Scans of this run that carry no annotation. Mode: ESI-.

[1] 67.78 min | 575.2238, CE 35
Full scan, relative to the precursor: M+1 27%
strong (>30%): 458.2605 532.3358 558.2487
medium (5-30%): 401.2153 402.1876 413.1072 440.3080 457.1255 498.3834 514.2854

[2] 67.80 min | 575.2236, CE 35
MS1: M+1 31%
strong (>30%): 457.1751 458.2191
medium (5-30%): 401.3360 402.2969 413.3334 440.2562 454.4990 514.5141 532.2657 558.2798

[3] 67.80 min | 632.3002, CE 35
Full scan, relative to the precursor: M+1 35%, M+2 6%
strong (>30%): 272.1046
medium (5-30%): 210.0821 254.1287 273.1826 359.3145
weak (<5%): 179.1181 255.0424 306.3230 360.3881 614.2579

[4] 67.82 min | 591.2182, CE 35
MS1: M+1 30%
strong (>30%): 417.4201 441.2686 473.3202 547.3051
medium (5-30%): 397.3207 411.3563 429.3470 511.2574 545.4724 573.1829

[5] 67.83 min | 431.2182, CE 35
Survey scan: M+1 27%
strong (>30%): 257.2118 259.2167 286.2208 355.2739 369.2639 387.2829
medium (5-30%): 188.0285 269.1302 304.2777 371.9213

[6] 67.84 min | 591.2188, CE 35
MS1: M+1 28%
strong (>30%): 397.3445 411.4180 417.2866 441.2687 473.2991 547.3128
medium (5-30%): 429.1978 455.1797 529.4713 572.9418

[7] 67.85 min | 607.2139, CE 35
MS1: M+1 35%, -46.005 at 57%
strong (>30%): 433.2614 445.4329 545.4534 563.3444 565.1085 589.4190
medium (5-30%): 269.1128 371.3865 547.3423 588.5048

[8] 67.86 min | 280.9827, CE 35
strong (>30%): 235.0236 237.2118 263.2077 265.1180
medium (5-30%): 131.0325 192.9320 201.0273 238.0490 239.2992 241.0452

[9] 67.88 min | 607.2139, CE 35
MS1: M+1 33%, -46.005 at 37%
strong (>30%): 445.1904 471.0481 563.2375
medium (5-30%): 269.1613 427.2294 433.1599 475.4158 547.4077 575.0776 589.3715

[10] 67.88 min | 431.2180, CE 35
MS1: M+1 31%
strong (>30%): 257.1918 259.2157 286.2346 355.3740 369.3463 387.2850
medium (5-30%): 188.1329 261.0752 312.3239 372.2937

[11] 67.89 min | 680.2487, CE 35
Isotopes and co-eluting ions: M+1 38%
strong (>30%): 386.1687 404.2006 422.1875
medium (5-30%): 306.2030 334.1875 352.1599 662.3049
weak (<5%): 288.0938 368.1526 644.1860

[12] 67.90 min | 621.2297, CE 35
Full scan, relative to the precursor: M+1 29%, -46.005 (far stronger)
strong (>30%): 378.1714
medium (5-30%): 325.0742 326.1627 359.1290 360.2361 379.2159 525.5296 575.4490 576.4082 585.4355

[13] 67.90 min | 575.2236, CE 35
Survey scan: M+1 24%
strong (>30%): 403.2665 457.2318 458.2173 459.3063 559.1877
medium (5-30%): 401.2958 402.4161 441.1771 514.8224 532.9440

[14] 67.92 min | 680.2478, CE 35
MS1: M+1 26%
strong (>30%): 386.1302 404.1942 422.1956
medium (5-30%): 306.1198 334.1987 352.1810 644.3126 662.3311
weak (<5%): 368.2205 564.1801

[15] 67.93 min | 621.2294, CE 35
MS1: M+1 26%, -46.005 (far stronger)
strong (>30%): 378.2578
medium (5-30%): 359.0442 360.1863 361.4251 377.2890 379.1859 525.1118 575.3621 577.1810 603.3846

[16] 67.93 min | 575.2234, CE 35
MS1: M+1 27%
strong (>30%): 403.2602 458.1724 459.2415
medium (5-30%): 401.2272 402.3367 456.9717 532.3172 533.2598 558.6570 559.3206

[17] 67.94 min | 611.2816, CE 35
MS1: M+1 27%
strong (>30%): 281.2206 374.7307 457.2973 483.4200 491.1276 509.2873 548.5638 575.3859 593.3262 596.4046

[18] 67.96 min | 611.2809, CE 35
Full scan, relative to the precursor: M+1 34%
strong (>30%): 312.9304 315.2645 413.1290 515.2857 536.4696 543.0781 549.8827 565.3087 593.2407 596.6426

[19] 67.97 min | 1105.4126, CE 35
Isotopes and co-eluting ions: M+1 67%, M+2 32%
strong (>30%): 713.4326 909.4127 1057.3228 1087.3589
medium (5-30%): 861.2500 891.2866 915.4091 963.3724 1039.4402 1069.2368

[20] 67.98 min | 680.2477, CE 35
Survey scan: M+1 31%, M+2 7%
strong (>30%): 386.2529 387.1678 404.1805 405.2704 422.1866 423.2189 663.1978
medium (5-30%): 306.1920 645.4203 662.1671

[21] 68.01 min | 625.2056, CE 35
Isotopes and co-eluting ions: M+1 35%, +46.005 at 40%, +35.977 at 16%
strong (>30%): 341.2432 367.1182 461.3204 505.1633
weak (<5%): 228.9316 282.2367 297.1782 326.2086 353.1716 446.2883

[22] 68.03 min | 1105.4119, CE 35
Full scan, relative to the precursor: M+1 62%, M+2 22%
strong (>30%): 713.3986 909.3682 963.4716 1057.5955 1086.9083 1087.5160
medium (5-30%): 725.5306 1039.5740 1056.9910 1069.0552

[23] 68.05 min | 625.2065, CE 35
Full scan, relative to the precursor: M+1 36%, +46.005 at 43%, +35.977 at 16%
strong (>30%): 341.2530 367.1478 461.2185 505.1785
weak (<5%): 297.2439 326.2507 352.2003 353.1746 385.0735 446.3363

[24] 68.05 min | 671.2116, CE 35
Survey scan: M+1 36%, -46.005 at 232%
strong (>30%): 407.4825 574.7523 602.8056 627.4577 633.5599 634.5243 639.1568 640.8373 652.1536 653.6562

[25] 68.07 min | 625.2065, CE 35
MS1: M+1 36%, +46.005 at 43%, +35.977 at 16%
strong (>30%): 341.2083 367.1348 461.2134 505.1943
medium (5-30%): 342.2377 353.2081 368.2611 446.3500 462.3551 506.2049

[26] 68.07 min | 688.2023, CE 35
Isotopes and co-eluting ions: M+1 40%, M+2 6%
strong (>30%): 625.3203
weak (<5%): 641.9623

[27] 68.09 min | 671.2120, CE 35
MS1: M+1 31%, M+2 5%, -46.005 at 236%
strong (>30%): 293.1139 299.3406 538.6255 541.1966 542.6406 571.2344 625.1767 638.3212 641.1780 653.1815

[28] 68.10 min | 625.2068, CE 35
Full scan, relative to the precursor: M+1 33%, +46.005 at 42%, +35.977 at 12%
strong (>30%): 341.1805 367.1693 461.1806 505.1700
medium (5-30%): 342.1556 353.2366 368.2762 462.3289 506.2736
weak (<5%): 384.9717

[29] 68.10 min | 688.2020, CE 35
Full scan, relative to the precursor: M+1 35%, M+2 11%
strong (>30%): 625.2974

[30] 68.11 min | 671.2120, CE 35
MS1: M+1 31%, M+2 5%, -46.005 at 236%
strong (>30%): 414.1251 483.4937 575.9561 625.9111 628.2966 640.4297 641.5113 642.4675 654.3254
medium (5-30%): 299.1370

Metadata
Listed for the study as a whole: Petroselinum crispum, blank sample
Acquired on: LTQ-FT (Thermo Fisher Scientific)
Sample: organism: Petroselinum crispum; treatment: cultivation shelf grown; tissue: root
Data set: LC-MS analysis of parsley
Repository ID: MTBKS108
